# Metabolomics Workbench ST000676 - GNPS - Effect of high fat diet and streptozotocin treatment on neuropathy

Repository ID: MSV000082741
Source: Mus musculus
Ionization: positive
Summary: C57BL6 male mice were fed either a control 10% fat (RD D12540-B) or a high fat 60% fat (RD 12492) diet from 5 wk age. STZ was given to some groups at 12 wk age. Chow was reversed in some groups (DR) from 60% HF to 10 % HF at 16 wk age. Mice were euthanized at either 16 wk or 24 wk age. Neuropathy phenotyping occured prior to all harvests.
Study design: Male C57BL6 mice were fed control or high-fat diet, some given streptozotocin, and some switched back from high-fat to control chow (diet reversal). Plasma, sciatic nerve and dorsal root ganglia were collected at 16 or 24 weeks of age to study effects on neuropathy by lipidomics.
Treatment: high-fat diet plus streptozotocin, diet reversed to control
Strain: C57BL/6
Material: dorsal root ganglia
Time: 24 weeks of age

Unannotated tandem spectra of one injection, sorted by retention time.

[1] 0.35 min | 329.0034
59.0612:11
80.9711:4
88.1095:6
91.0536:3
98.9815:100
109.0969:3
110.0691:3
123.0729:7
136.0700:9
142.0826:3
156.0763:4
174.9865:36
176.9828:24
183.0633:4
186.8196:4
187.1068:10
208.8713:10
250.9894:25
252.9880:59
269.1786:4
270.1387:23
276.1927:5
293.1714:4
294.1026:4
294.1994:6
311.1465:8
311.1852:16
311.2254:4
312.0890:9
312.1275:5
312.1479:12
312.1713:9
312.2136:13
312.2359:3
312.2509:3
312.3171:85

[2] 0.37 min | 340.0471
62.0581:12
93.9448:4
96.9180:13
102.0911:9
112.8949:100
114.8918:42
116.8888:16
149.0244:28
165.9699:6
175.9950:9
176.0072:27
176.0390:12
176.0618:72
177.0414:9
179.0333:15
179.0411:37
181.0348:6
192.0139:55
203.9306:19
207.0193:23
207.9890:37
208.0160:41
222.9853:7
242.0051:11
258.1416:15
264.7578:26
279.1479:8
279.9691:8
286.7740:66
299.1568:20
299.1787:8
305.2540:16

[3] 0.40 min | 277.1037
112.8957:55
136.9405:3
277.1039:100

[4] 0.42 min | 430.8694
136.9395:78
234.9168:100
327.1503:2
328.1532:7
332.8939:87
342.1661:4
430.8693:30

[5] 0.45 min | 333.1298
136.9397:100
234.9166:70
333.1339:26

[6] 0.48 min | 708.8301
112.8946:5
136.9399:19
218.9446:7
234.9158:25
265.0502:6
308.8522:4
316.9147:40
326.9738:7
332.8894:63
332.9044:8
386.9881:10
414.8986:44
414.9227:8
425.1301:43
425.1471:14
482.9093:6
483.0210:6
512.8511:20
512.8733:28
512.8961:29
513.0116:9
610.7307:39
610.8463:51
610.8832:44
611.1022:9
646.6801:13
648.6306:6
648.7294:26
648.8318:16
648.8516:10
648.9289:6
648.9720:6
649.2166:6
708.8268:100

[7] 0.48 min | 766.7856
112.8936:4
176.8747:9
218.9463:7
292.8694:36
300.9485:8
308.8560:21
330.1500:21
380.1823:9
381.1765:18
401.0153:9
414.8896:10
425.1355:100
427.1423:17
472.8611:23
488.8094:16
488.8462:10
570.8412:27
586.8043:28
586.8299:6
608.7988:43
668.8202:6
706.7749:62
706.8462:31
706.8762:44
706.9550:12
766.7751:32

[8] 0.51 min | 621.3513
136.9408:4
234.9174:4
246.2448:2
330.1571:100
364.1182:4
366.1144:3
398.2412:3
409.1499:3
414.2037:3
414.2249:7
415.2206:7
423.7745:4
425.1383:85
431.1941:4
523.1235:2

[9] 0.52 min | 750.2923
364.1184:100
425.1352:26
750.2883:25

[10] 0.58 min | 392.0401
72.0883:3
113.0580:2
123.1142:6
136.9410:5
149.0229:41
150.0260:9
150.0366:3
167.0338:2
205.0888:10
207.1144:6
279.1528:11
279.1724:5
292.2015:7
293.2006:4
294.1619:5
308.1929:7
318.3023:14
332.3157:4
374.2511:20
374.2664:7
375.1876:4
375.2436:84
375.2613:38
376.2404:2
376.2626:100

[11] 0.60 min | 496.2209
398.2415:12
414.2160:100
436.1942:2
496.2226:10

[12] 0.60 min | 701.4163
326.1651:11
376.2601:100
701.4166:85

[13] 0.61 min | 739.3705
364.1175:3
414.2165:100
425.1342:16
739.3788:17

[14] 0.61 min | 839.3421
425.1373:29
453.1683:100
463.3654:18
464.3674:21
839.3434:20

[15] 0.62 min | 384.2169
59.0623:15
88.1167:1
121.0969:1
140.1432:2
147.1183:1
169.0896:1
173.1013:1
271.2149:2
293.1700:1
301.1442:2
302.1394:1
302.1505:7
328.1576:1
349.2353:4
349.2646:1
366.3370:3
367.3575:1
367.4021:1
384.2153:100

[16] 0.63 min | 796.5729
376.2591:40
409.1542:3
410.1668:2
421.3166:100
796.5662:15

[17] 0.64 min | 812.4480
398.2411:100
414.2180:3
415.2231:3
425.1357:20
426.1400:19
435.3143:4
436.3244:4
437.3216:3
812.4465:35

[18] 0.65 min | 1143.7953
376.2585:51
393.2852:92
751.5095:32
768.5381:100
1143.7942:32

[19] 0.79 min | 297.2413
69.0701:4
81.0721:4
95.0859:4
109.1025:6
119.0820:3
121.0298:4
123.1167:3
125.0967:4
133.1024:4
135.1169:4
137.0928:5
137.1246:5
139.1137:3
147.1173:5
148.0784:3
149.0226:100
149.1331:4
150.0266:93
151.0836:3
173.1312:4
175.0696:4
175.0794:4
203.1753:3
205.0838:8
206.0870:31
219.1716:5
233.2180:4
237.1260:5
243.2106:7
251.2481:3
261.2293:3
279.1540:10
279.2339:36
280.1613:34
280.2362:4
297.2448:68

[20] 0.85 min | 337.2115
59.0626:100
133.0614:3
173.1336:5
179.1087:3
187.0770:5
215.1173:3
277.1866:4
278.1903:2
279.0875:15
292.2097:2
305.2135:2
319.2373:6

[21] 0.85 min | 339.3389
58.0673:5
59.0628:2
98.9759:2
119.0795:1
121.0635:3
127.0864:1
133.1057:2
140.1421:12
149.0563:2
149.0938:5
158.9931:4
161.0892:1
161.1031:1
172.1137:3
173.0928:1
175.1094:4
180.9817:1
217.0867:2
217.1189:1
219.0152:2
220.9185:1
256.9639:5
278.9553:4
279.0402:2
279.2356:2
283.1685:2
286.2306:3
293.1558:1
304.2324:6
321.1678:2
321.1938:1
321.2393:4
322.1608:1
322.2000:2
322.2672:1
339.3369:100

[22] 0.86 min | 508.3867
89.0617:4
107.0868:2
133.0857:6
135.1161:7
151.0959:4
153.1233:2
177.1133:2
191.1766:9
195.1225:13
209.1863:2
230.2475:73
239.1492:14
283.1780:12
473.2919:2
506.7655:2
508.3857:100

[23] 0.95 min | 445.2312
59.0634:18
88.1092:1
102.1334:3
185.1196:1
202.9573:2
215.1247:1
333.0895:1
333.1097:3
387.1274:1
387.1468:2
428.2305:2
428.2509:2
445.2372:100

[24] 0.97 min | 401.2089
59.0625:37
72.0809:1
88.1123:16
89.1150:6
89.1260:1
230.2383:1
254.8880:1
274.2123:1
300.1492:2
300.2141:2
319.1142:6
319.1358:1
340.9762:2
341.0938:13
341.1730:1
341.2108:2
345.2390:2
357.1013:1
365.2907:2
366.2962:2
383.3191:4
384.3123:2
401.2081:100

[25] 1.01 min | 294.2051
57.0714:5
89.0630:3
101.0647:3
105.0708:4
107.0836:2
121.0674:3
129.0684:2
133.0865:5
135.0811:2
146.0797:3
147.0751:8
151.0783:3
157.0527:9
159.0768:4
159.1165:3
161.0950:88
165.0564:12
173.1333:3
175.1101:18
177.0892:3
179.1055:13
188.1149:4
193.0592:3
193.1210:2
203.1062:60
219.1402:2
221.1178:100
235.1704:2
238.1419:10
277.1328:4
277.1812:50
277.2366:25
294.2090:67

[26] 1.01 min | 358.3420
183.1204:3
184.1202:3
229.0440:2
256.9634:8
284.2400:20
285.2408:100
309.2441:2
313.1475:3
341.0946:25
341.3039:3

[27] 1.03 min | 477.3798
59.0638:1
60.0855:1
102.1282:21
230.1467:1
336.2611:2
376.2585:2
376.2876:1
403.1143:1
417.2625:2
417.3403:1
459.2967:1
460.2212:1
460.2847:1
477.3799:100

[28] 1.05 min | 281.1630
93.0327:2
121.0270:5
122.0311:3
123.0345:3
123.1213:2
149.0228:54
150.0255:78
151.0270:100
169.1190:2
205.0805:4
206.0868:7
207.0894:14
207.1424:3
245.2197:2
263.2300:6
281.1635:35

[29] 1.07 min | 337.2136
59.0632:87
121.1010:3
149.0579:2
155.1059:3
187.0856:3
254.1470:2
279.0964:7
302.1743:2
319.1895:2
319.2666:5
337.2184:100

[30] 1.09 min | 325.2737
58.0701:21
59.0632:100
59.0776:14
88.1109:32
105.0330:25
107.0511:14
109.1007:13
121.0266:33
133.0611:25
135.0807:29
140.1396:11
149.0213:13
149.0579:89
149.0934:14
150.0192:13
161.0967:78
175.0732:18
175.1103:24
175.1507:12
199.0672:13
203.1060:99
223.1042:20
224.1017:14
242.9865:14
265.1462:66
265.1786:19
267.1779:11
269.1240:11
280.1663:11
289.2445:19
290.2103:31
293.2502:12
307.2654:51
308.1732:30
308.2686:12
325.2693:88
